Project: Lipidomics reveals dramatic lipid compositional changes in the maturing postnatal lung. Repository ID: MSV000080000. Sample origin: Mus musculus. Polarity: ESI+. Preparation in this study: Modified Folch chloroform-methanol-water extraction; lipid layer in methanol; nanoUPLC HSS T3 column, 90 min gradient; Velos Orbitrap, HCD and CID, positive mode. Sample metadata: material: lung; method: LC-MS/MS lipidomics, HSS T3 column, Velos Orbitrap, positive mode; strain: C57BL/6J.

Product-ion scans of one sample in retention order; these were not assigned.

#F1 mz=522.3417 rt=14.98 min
mz = { 504.313, 183.993, 184.975, 185.981, 502.310, 505.221 };
int = { 100, 76, 33, 23, 4, 3 };

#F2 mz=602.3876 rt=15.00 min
mz = { 542.257, 584.305, 544.291, 543.228, 184.090, 585.359, 551.181, 499.254, 240.051, 566.369, 483.215, 545.199, 572.485, 559.133 };
int = { 100, 59, 37, 29, 16, 11, 8, 8, 7, 7, 7, 5, 5, 4 };

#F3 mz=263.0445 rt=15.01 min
mz = { 245.266, 203.017, 151.107, 217.234, 191.164, 109.094, 227.102, 149.088, 167.126, 221.909, 150.059, 221.139, 127.073, 246.006 };
int = { 100, 22, 11, 10, 8, 8, 8, 8, 7, 7, 6, 6, 5, 5 };

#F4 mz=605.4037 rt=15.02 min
mz = { 547.295, 546.344, 532.317, 588.417, 587.269, 531.311, 265.229, 553.630, 545.316, 367.245, 544.204, 583.028, 320.133, 550.307 };
int = { 100, 15, 14, 14, 10, 8, 6, 5, 4, 4, 4, 3, 2, 2 };

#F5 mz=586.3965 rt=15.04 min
mz = { 569.427, 568.299, 534.865, 512.232, 530.144, 184.054, 556.701, 555.263, 536.018, 527.289, 450.365, 543.635, 531.263, 526.322 };
int = { 100, 43, 34, 25, 21, 20, 19, 18, 18, 17, 11, 11, 8, 8 };

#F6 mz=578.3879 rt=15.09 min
mz = { 520.362, 560.396, 526.788, 184.000, 518.164, 561.317, 519.409, 533.301, 414.257, 548.375, 542.422, 549.421, 552.189, 434.318 };
int = { 100, 72, 43, 36, 25, 20, 18, 16, 14, 14, 10, 9, 7, 7 };

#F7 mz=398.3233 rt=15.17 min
mz = { 339.181, 237.151, 269.109, 219.131, 283.147, 85.012, 255.127, 340.284, 241.130, 297.141, 157.043, 227.160, 143.869, 153.092 };
int = { 100, 22, 14, 13, 13, 12, 11, 9, 8, 4, 4, 3, 2, 2 };

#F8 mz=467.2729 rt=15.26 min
mz = { 449.223, 450.259, 184.072, 313.240, 400.303, 155.174, 448.132, 411.225, 407.102, 282.069, 413.158, 269.252, 104.116, 394.209 };
int = { 100, 31, 27, 7, 6, 4, 4, 4, 4, 4, 3, 3, 3, 3 };

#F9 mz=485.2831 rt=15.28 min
mz = { 485.278, 184.072, 104.107, 146.980, 185.076, 303.215, 186.077, 120.019, 188.035, 414.153, 251.912 };
int = { 100, 57, 39, 21, 21, 20, 16, 10, 10, 10, 8 };

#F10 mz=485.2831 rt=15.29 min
mz = { 184.082, 467.259, 427.223, 392.755, 476.887, 441.092, 468.328, 384.164, 426.218, 104.106, 434.494, 339.146, 377.952, 359.183 };
int = { 100, 60, 53, 41, 34, 26, 23, 21, 20, 16, 15, 13, 13, 12 };

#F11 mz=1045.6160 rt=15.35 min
mz = { 520.359, 542.255, 543.482, 544.364, 877.378, 984.772, 502.394, 521.189, 1028.796, 773.857, 942.518, 545.168, 523.443, 685.492 };
int = { 100, 25, 23, 23, 21, 12, 9, 8, 8, 8, 8, 7, 7, 6 };

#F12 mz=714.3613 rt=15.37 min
mz = { 520.350, 696.429, 655.396, 544.337, 654.391, 653.285, 307.182, 640.552, 678.801, 500.234, 656.293, 671.352, 624.645, 461.553 };
int = { 100, 56, 30, 21, 16, 14, 12, 12, 11, 10, 10, 10, 10, 9 };

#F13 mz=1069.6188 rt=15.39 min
mz = { 1008.638, 544.421, 543.513, 977.626, 542.408, 566.469, 1008.016, 483.288, 1039.762, 520.410, 713.342, 1051.380, 810.975, 812.039 };
int = { 100, 87, 39, 35, 23, 17, 11, 11, 10, 10, 9, 8, 7, 7 };

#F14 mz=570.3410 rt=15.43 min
mz = { 184.072, 104.106, 185.076, 186.076, 105.110, 552.332, 570.342, 124.999 };
int = { 100, 45, 30, 17, 12, 7, 7, 3 };

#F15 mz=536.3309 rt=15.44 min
mz = { 183.970, 518.302, 519.113, 503.078, 280.993, 477.232, 500.374 };
int = { 100, 84, 39, 17, 10, 3, 2 };

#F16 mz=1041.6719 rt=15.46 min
mz = { 521.307, 522.291, 520.320, 503.303, 705.482, 704.501, 502.385, 504.278, 536.391, 1024.760, 535.378, 703.475, 534.329, 542.364 };
int = { 100, 66, 60, 9, 8, 8, 7, 7, 7, 6, 6, 5, 3, 3 };

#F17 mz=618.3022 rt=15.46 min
mz = { 104.106, 319.192, 455.184, 502.257, 337.203, 473.195, 443.184, 180.956, 236.982, 558.283, 162.946, 439.189, 282.039, 198.966 };
int = { 100, 60, 15, 13, 11, 10, 10, 9, 8, 6, 5, 5, 5, 4 };

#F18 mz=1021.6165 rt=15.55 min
mz = { 520.400, 962.609, 543.609, 960.448, 963.556, 542.469, 1019.305, 891.249, 680.366, 918.305, 916.592, 750.502, 958.554, 454.334 };
int = { 100, 93, 61, 48, 47, 40, 38, 38, 36, 34, 31, 29, 25, 24 };

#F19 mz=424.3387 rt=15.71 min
mz = { 365.246, 245.097, 407.340, 263.140, 406.152, 309.141, 269.099, 295.101, 283.206, 281.165, 255.122, 189.121, 179.162, 175.151 };
int = { 100, 95, 65, 62, 47, 40, 40, 38, 38, 34, 31, 31, 27, 26 };

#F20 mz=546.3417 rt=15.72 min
mz = { 529.368, 528.325, 184.029, 185.010, 186.020, 529.997, 472.221, 485.253 };
int = { 100, 71, 25, 10, 6, 4, 3, 3 };

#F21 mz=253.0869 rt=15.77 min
mz = { 235.179, 196.132, 236.229, 211.009, 195.018, 138.116, 178.221, 193.119, 194.121, 217.136, 207.150, 179.050, 169.107, 177.091 };
int = { 100, 52, 21, 17, 15, 14, 11, 10, 7, 7, 6, 5, 4, 4 };

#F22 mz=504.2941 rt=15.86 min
mz = { 363.226, 361.229, 362.259, 486.273, 445.240, 487.276, 364.042 };
int = { 100, 22, 20, 15, 5, 5, 2 };

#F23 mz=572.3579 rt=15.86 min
mz = { 184.072, 185.076, 186.076, 124.999, 104.106 };
int = { 100, 21, 12, 3, 2 };

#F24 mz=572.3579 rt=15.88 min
mz = { 554.307, 183.982, 185.000, 186.010, 555.301, 552.415 };
int = { 100, 98, 22, 16, 5, 3 };

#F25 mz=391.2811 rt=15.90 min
mz = { 148.925, 279.058, 260.964, 71.049, 373.327, 167.013, 347.107, 125.958, 391.285, 346.161, 293.110, 374.292, 280.029 };
int = { 100, 94, 24, 12, 11, 11, 7, 6, 5, 4, 3, 3, 2 };

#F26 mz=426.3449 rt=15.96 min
mz = { 367.312, 245.195, 408.309, 366.214, 246.228, 265.260, 247.237, 409.459, 381.301, 311.272, 270.170, 285.179, 257.148, 283.246 };
int = { 100, 71, 70, 66, 54, 52, 38, 34, 31, 30, 30, 28, 28, 27 };

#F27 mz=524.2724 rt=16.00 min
mz = { 481.210, 506.302, 463.180, 401.321, 339.298, 482.317, 184.105, 164.014, 383.331, 468.224, 507.266, 494.324, 450.187, 464.220 };
int = { 100, 35, 33, 8, 8, 8, 7, 5, 4, 4, 3, 2, 2, 2 };

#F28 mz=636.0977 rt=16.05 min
mz = { 576.047, 618.210, 171.993, 619.186, 584.586, 577.102, 575.198 };
int = { 100, 42, 36, 27, 4, 4, 4 };

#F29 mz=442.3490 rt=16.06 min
mz = { 397.290, 239.190, 227.104, 383.288, 424.437, 433.501, 363.207, 271.062, 339.259, 270.296, 145.109, 319.276, 263.207, 245.253 };
int = { 100, 73, 70, 54, 50, 45, 35, 31, 30, 30, 21, 20, 16, 16 };

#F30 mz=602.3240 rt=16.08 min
mz = { 542.311, 584.415, 544.348, 543.388, 184.058, 528.375, 551.022, 499.194, 541.517, 594.050, 585.441, 486.427, 557.453, 483.328 };
int = { 100, 26, 19, 16, 11, 6, 5, 5, 5, 5, 4, 3, 3, 3 };

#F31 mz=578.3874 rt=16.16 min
mz = { 520.380, 560.343, 561.398, 527.047, 549.379, 518.599, 519.494, 529.396, 532.536, 547.756, 475.219, 534.259, 410.037, 551.132 };
int = { 100, 39, 37, 27, 25, 14, 14, 10, 9, 7, 7, 6, 6, 5 };

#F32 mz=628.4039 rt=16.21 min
mz = { 570.241, 568.374, 543.391, 610.862, 576.892, 529.268, 525.282, 611.518, 584.349, 569.313, 583.467, 342.405, 619.462, 526.400 };
int = { 100, 68, 67, 42, 32, 31, 27, 23, 21, 20, 20, 17, 15, 15 };

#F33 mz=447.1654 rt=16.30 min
mz = { 429.372, 389.197, 335.232, 428.414, 391.122, 430.982, 289.160, 141.081, 388.371, 279.069, 271.237, 307.199, 387.245, 259.023 };
int = { 100, 67, 54, 53, 51, 47, 34, 23, 15, 14, 12, 10, 7, 6 };

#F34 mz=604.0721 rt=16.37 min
mz = { 544.335, 543.277, 552.358, 587.450, 545.338, 586.322, 184.004, 542.449, 546.311, 441.391, 573.296, 569.428, 530.426, 387.453 };
int = { 100, 49, 37, 33, 23, 21, 12, 11, 7, 7, 6, 6, 6, 6 };

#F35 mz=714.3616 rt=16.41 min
mz = { 520.328, 697.470, 696.466, 611.084, 654.072, 662.827, 655.240, 653.007, 626.375, 683.982, 177.055, 547.516, 706.216, 524.277 };
int = { 100, 90, 76, 44, 43, 40, 26, 20, 19, 19, 16, 15, 14, 14 };

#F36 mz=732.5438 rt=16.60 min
mz = { 715.553, 184.003, 676.377, 714.694, 547.427, 257.308, 671.406, 301.232, 716.419 };
int = { 100, 19, 14, 7, 3, 3, 2, 2, 2 };

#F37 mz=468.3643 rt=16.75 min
mz = { 468.369, 450.252, 451.326, 183.966, 145.007, 247.253, 409.281, 391.321, 423.355, 283.132, 265.238, 408.261, 328.216, 123.113 };
int = { 100, 23, 20, 9, 7, 6, 6, 5, 5, 3, 3, 2, 2, 2 };

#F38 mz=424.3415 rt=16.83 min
mz = { 245.200, 365.273, 263.179, 269.073, 309.147, 255.165, 281.191, 295.263, 406.261, 179.145, 283.122, 165.112, 175.141, 157.061 };
int = { 100, 76, 65, 49, 37, 34, 32, 29, 28, 28, 28, 27, 25, 24 };

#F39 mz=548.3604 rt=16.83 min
mz = { 184.072, 185.076, 186.076, 548.357, 104.106, 530.348 };
int = { 100, 35, 21, 4, 4, 3 };

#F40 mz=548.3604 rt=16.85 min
mz = { 530.344, 184.020, 185.021, 186.027, 531.178 };
int = { 100, 76, 32, 18, 10 };

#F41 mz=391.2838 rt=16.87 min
mz = { 279.109, 148.981, 113.098, 260.923, 166.966, 373.400, 346.425, 278.162, 374.389, 349.118, 303.316, 359.257, 330.990, 233.161 };
int = { 100, 86, 35, 26, 17, 9, 5, 4, 3, 3, 2, 2, 2, 2 };

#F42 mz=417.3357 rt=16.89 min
mz = { 273.143, 399.271, 271.123, 255.124, 381.263, 299.156, 253.125, 109.068, 400.163, 145.142, 267.188, 285.226, 97.049, 127.126 };
int = { 100, 98, 97, 27, 22, 19, 16, 15, 9, 9, 7, 7, 6, 6 };

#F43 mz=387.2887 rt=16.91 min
mz = { 369.330, 328.143, 131.161, 133.132, 329.303, 370.265, 351.274, 121.110, 327.156, 341.225, 95.098, 186.993, 135.141, 117.037 };
int = { 100, 26, 23, 22, 20, 20, 19, 18, 17, 17, 16, 15, 15, 13 };

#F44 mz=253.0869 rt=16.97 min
mz = { 235.145, 196.103, 236.096, 211.055, 138.082, 195.022, 178.145, 207.239, 193.126, 194.212, 156.179, 97.122, 217.197, 151.157 };
int = { 100, 58, 38, 22, 22, 16, 14, 8, 7, 5, 5, 4, 3, 3 };

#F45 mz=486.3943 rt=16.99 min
mz = { 441.273, 315.167, 469.183, 442.264, 468.209, 427.219, 426.099, 428.138, 423.315, 464.849, 405.404, 410.191 };
int = { 100, 27, 12, 8, 8, 5, 3, 3, 3, 3, 2, 2 };

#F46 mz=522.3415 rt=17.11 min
mz = { 504.308, 183.959, 185.011, 186.006, 522.339, 461.220, 502.249, 505.421 };
int = { 100, 27, 11, 7, 5, 4, 3, 3 };

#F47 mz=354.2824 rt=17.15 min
mz = { 103.038, 175.030, 337.204, 336.287, 309.135, 266.999, 255.106, 295.053 };
int = { 100, 73, 38, 10, 4, 2, 2, 2 };

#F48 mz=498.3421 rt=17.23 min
mz = { 184.072, 185.075, 186.076, 498.342, 104.106, 480.331, 105.110 };
int = { 100, 40, 31, 10, 6, 4, 2 };

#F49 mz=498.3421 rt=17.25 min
mz = { 480.302, 184.027, 185.041, 185.998, 481.011, 478.320 };
int = { 100, 81, 38, 25, 6, 5 };

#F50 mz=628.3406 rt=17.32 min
mz = { 568.349, 583.514, 610.401, 576.626, 611.516, 569.282, 570.338, 342.317, 554.219, 518.411, 257.217, 565.516, 525.171, 353.280 };
int = { 100, 66, 18, 18, 18, 15, 13, 12, 8, 8, 8, 7, 7, 7 };

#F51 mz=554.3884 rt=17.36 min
mz = { 496.303, 537.435, 413.274, 509.360, 536.355, 491.260, 284.141, 503.529, 327.212, 184.146, 518.503, 498.265, 427.030, 314.331 };
int = { 100, 27, 25, 25, 15, 4, 3, 3, 3, 3, 2, 2, 2, 2 };

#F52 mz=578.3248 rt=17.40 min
mz = { 518.321, 560.261, 322.045, 519.202, 535.308, 184.054, 561.358, 504.245, 240.125, 520.355, 475.367, 434.257, 462.300, 534.688 };
int = { 100, 58, 32, 32, 27, 18, 10, 9, 9, 8, 6, 6, 6, 6 };

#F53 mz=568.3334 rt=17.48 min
mz = { 509.233, 550.296, 184.004, 510.220, 551.318, 516.584, 512.371, 385.218, 519.046 };
int = { 100, 40, 25, 13, 4, 4, 3, 3, 2 };

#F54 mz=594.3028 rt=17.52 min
mz = { 534.294, 535.287, 478.222, 576.330, 475.276, 491.267, 551.124, 184.090, 536.243, 520.333, 542.563, 577.326, 548.457, 431.140 };
int = { 100, 39, 15, 11, 11, 10, 9, 6, 5, 5, 4, 3, 3, 3 };

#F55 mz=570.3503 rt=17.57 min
mz = { 552.333, 184.006, 553.394 };
int = { 100, 96, 11 };

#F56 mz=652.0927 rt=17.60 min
mz = { 634.890, 170.997, 497.407, 496.391, 592.331, 600.661, 183.927, 549.119, 143.046, 467.359, 604.384 };
int = { 100, 15, 13, 6, 6, 6, 6, 5, 3, 2, 2 };

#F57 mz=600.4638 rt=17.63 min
mz = { 583.432, 540.292, 518.286, 262.013, 497.260, 484.289, 541.320, 344.006, 582.343, 415.229, 257.262, 202.982, 301.228, 288.040 };
int = { 100, 16, 11, 8, 8, 7, 6, 6, 3, 3, 3, 3, 3, 2 };

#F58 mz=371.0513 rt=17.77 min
mz = { 311.166, 328.977, 259.097, 355.135, 353.152, 194.976, 147.087, 129.060, 330.052, 241.103, 295.033, 354.197, 339.287, 312.209 };
int = { 100, 77, 30, 25, 20, 14, 11, 9, 9, 8, 8, 6, 5, 4 };

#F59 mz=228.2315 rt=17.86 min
mz = { 210.102, 168.110, 211.100, 170.016, 192.104, 186.211, 193.151, 196.066, 154.010, 112.969, 128.057, 175.151, 187.038, 169.106 };
int = { 100, 97, 49, 25, 25, 23, 19, 17, 16, 15, 15, 12, 11, 10 };

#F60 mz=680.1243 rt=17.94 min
mz = { 184.072, 459.244, 185.075, 518.318, 104.106, 146.981, 313.269, 368.048, 262.078, 203.007, 361.262, 285.242, 575.439, 312.330 };
int = { 100, 26, 15, 13, 10, 8, 4, 4, 3, 3, 3, 3, 2, 2 };

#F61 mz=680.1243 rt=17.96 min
mz = { 518.275, 662.542, 184.068, 661.529, 663.498, 628.716, 621.444, 619.355, 620.385, 622.458, 636.526, 519.215, 539.642, 635.433 };
int = { 100, 52, 52, 21, 20, 20, 19, 15, 13, 12, 10, 9, 9, 8 };

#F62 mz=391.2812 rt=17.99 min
mz = { 279.070, 148.942, 261.024, 167.045, 373.168, 71.051, 374.211, 346.200, 348.191, 333.211, 350.210, 332.069, 263.261 };
int = { 100, 95, 19, 15, 15, 12, 7, 7, 4, 3, 3, 2, 2 };

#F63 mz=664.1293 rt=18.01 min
mz = { 608.370, 646.527, 607.338, 518.354, 647.452, 612.041, 552.358, 641.620, 479.388, 619.826, 436.165, 629.512, 605.419, 645.613 };
int = { 100, 63, 31, 30, 26, 18, 15, 14, 14, 11, 9, 9, 8, 8 };

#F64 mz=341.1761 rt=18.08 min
mz = { 239.171, 85.013, 323.116, 281.168, 312.311, 267.140, 285.280, 299.157, 309.245, 295.241, 265.257, 324.230, 272.195, 137.028 };
int = { 100, 74, 53, 28, 18, 17, 17, 16, 13, 11, 10, 8, 7, 6 };

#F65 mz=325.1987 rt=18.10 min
mz = { 307.215, 267.117, 325.200, 265.115, 289.200, 308.380, 269.212, 137.002, 280.147, 212.124, 293.163, 251.170, 194.981, 208.099 };
int = { 100, 56, 44, 24, 17, 15, 13, 11, 9, 9, 9, 8, 6, 6 };

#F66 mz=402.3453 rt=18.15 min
mz = { 343.236, 342.237, 341.317, 85.008, 240.192, 239.188, 241.221, 384.246, 86.039, 343.980 };
int = { 100, 88, 14, 11, 11, 7, 6, 5, 5, 5 };

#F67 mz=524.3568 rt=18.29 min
mz = { 184.072, 185.076, 186.076, 104.106, 124.999 };
int = { 100, 25, 17, 10, 3 };

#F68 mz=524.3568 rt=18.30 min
mz = { 506.324, 184.010, 184.995, 185.970, 478.307, 496.339, 504.317, 507.424 };
int = { 100, 84, 29, 19, 4, 4, 4, 2 };

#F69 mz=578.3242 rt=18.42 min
mz = { 560.252, 519.243, 518.247, 321.938, 561.161, 240.088, 569.863, 535.454, 504.279, 488.339, 265.742, 184.115, 548.177, 437.292 };
int = { 100, 75, 60, 47, 10, 9, 8, 7, 6, 6, 5, 4, 4, 4 };

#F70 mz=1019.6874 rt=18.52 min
mz = { 184.072, 104.106, 185.076, 497.340, 496.336, 498.342, 186.076, 105.110, 523.355, 479.329, 124.999, 478.327, 524.359 };
int = { 100, 21, 18, 12, 11, 7, 6, 3, 3, 2, 2, 2, 2 };

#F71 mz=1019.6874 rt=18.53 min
mz = { 523.356, 497.346, 496.350, 524.329, 522.366, 498.350, 626.448, 627.459, 479.301, 625.438, 478.313, 480.324, 505.345, 504.337 };
int = { 100, 92, 72, 71, 57, 54, 40, 39, 15, 14, 11, 10, 10, 8 };

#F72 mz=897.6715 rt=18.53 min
mz = { 401.343, 400.339, 402.345, 342.270, 341.266, 343.273, 104.106, 184.072 };
int = { 100, 71, 55, 8, 8, 4, 3, 3 };

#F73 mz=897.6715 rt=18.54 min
mz = { 401.306, 400.335, 402.304, 497.331, 498.307, 496.306, 341.190 };
int = { 100, 74, 61, 9, 7, 6, 2 };

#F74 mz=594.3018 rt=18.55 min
mz = { 534.288, 535.237, 184.030, 475.243, 576.436, 478.272, 240.138, 535.948 };
int = { 100, 28, 19, 9, 6, 5, 4, 3 };

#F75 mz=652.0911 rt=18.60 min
mz = { 635.065, 171.002, 634.425, 497.365, 496.382, 143.141, 633.258 };
int = { 100, 15, 11, 9, 5, 3, 2 };

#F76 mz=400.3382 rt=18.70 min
mz = { 341.221, 239.178, 85.011, 342.262 };
int = { 100, 15, 10, 6 };

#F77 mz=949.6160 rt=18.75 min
mz = { 496.287, 454.404, 931.435, 891.634, 890.643, 932.920, 550.286, 845.035, 919.370, 426.802, 773.667, 757.476, 651.362, 846.418 };
int = { 100, 71, 65, 52, 44, 43, 41, 35, 29, 21, 21, 20, 19, 19 };

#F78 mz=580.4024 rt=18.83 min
mz = { 183.969, 562.213, 522.379, 521.230, 535.314, 162.025, 520.308, 364.334, 323.979, 240.072, 352.255, 439.497, 323.004, 342.163 };
int = { 100, 33, 30, 22, 9, 9, 8, 6, 5, 5, 4, 3, 3, 3 };

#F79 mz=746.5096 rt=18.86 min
mz = { 729.602, 687.398, 728.655, 518.356, 184.173, 605.591, 516.016, 519.307, 547.425, 730.343, 240.141, 688.501, 496.395, 685.485 };
int = { 100, 47, 19, 14, 12, 12, 9, 8, 6, 6, 4, 4, 4, 4 };

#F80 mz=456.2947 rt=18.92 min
mz = { 315.278, 313.271, 314.275, 184.072, 104.106, 284.285, 155.008, 395.242 };
int = { 100, 32, 23, 10, 4, 3, 3, 2 };

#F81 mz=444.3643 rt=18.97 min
mz = { 385.252, 367.235, 144.995, 265.225, 290.318, 247.220, 283.151, 426.356, 311.239, 297.176, 368.108, 144.087, 429.224, 386.283 };
int = { 100, 72, 47, 35, 22, 21, 19, 17, 9, 8, 8, 8, 8, 7 };

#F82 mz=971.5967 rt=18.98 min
mz = { 518.298, 910.555, 400.377, 496.263, 572.394, 909.950, 459.459, 868.510, 341.235, 519.338, 883.451, 774.480, 849.368 };
int = { 100, 94, 41, 9, 8, 6, 4, 3, 3, 2, 2, 2, 2 };

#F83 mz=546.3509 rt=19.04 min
mz = { 528.359, 184.009, 487.276, 529.367, 486.245 };
int = { 100, 42, 14, 9, 3 };

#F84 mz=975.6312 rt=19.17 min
mz = { 914.680, 915.591, 676.322, 899.623, 480.368, 913.649, 500.382, 858.490, 872.505, 645.178, 438.995, 576.656, 518.434, 946.169 };
int = { 100, 17, 13, 12, 11, 10, 9, 9, 9, 8, 7, 7, 6, 6 };

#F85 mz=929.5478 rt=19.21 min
mz = { 807.436, 433.229, 569.208, 556.224, 825.446, 313.272, 476.268, 531.193, 513.182, 587.220, 317.997, 538.214, 415.220, 574.234 };
int = { 100, 57, 48, 41, 33, 26, 25, 21, 15, 14, 13, 12, 9, 8 };

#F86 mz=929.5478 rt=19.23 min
mz = { 476.267, 868.454, 807.407, 433.206, 886.535, 911.616, 599.333, 415.347, 869.339, 850.531, 477.227, 538.233, 825.431 };
int = { 100, 79, 38, 9, 7, 5, 5, 5, 3, 3, 3, 2, 2 };

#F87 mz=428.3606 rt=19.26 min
mz = { 369.325, 368.267, 270.139, 318.904, 285.126, 284.128, 299.241, 267.257, 266.179, 312.152, 313.181, 271.103, 298.181, 341.012 };
int = { 100, 49, 29, 27, 16, 15, 15, 15, 14, 13, 13, 12, 12, 11 };

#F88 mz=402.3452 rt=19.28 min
mz = { 343.253, 342.254, 402.343, 384.267, 366.353, 241.249, 240.179, 344.164, 357.344, 85.061, 86.061, 385.286, 283.304, 356.403 };
int = { 100, 54, 53, 16, 8, 7, 7, 6, 6, 5, 4, 3, 2, 2 };

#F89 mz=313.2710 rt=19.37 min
mz = { 257.174, 239.156, 295.223, 267.112, 253.094, 204.909, 271.197, 109.098, 95.029, 123.091, 219.191, 137.057, 277.184, 296.251 };
int = { 100, 84, 83, 57, 47, 42, 33, 31, 30, 29, 23, 22, 18, 18 };

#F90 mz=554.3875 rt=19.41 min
mz = { 184.072, 104.106, 255.230, 495.283, 536.328, 120.965, 164.006, 511.268, 124.999, 133.085, 413.304, 163.014, 493.236, 496.278 };
int = { 100, 53, 14, 12, 6, 4, 4, 3, 3, 3, 3, 3, 3, 2 };

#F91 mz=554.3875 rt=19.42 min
mz = { 536.331, 496.308, 184.002, 537.352, 495.269, 509.364, 494.260, 493.273, 413.302, 511.227, 258.121, 491.397, 518.438, 255.077 };
int = { 100, 73, 27, 24, 16, 14, 12, 12, 11, 8, 5, 5, 4, 4 };
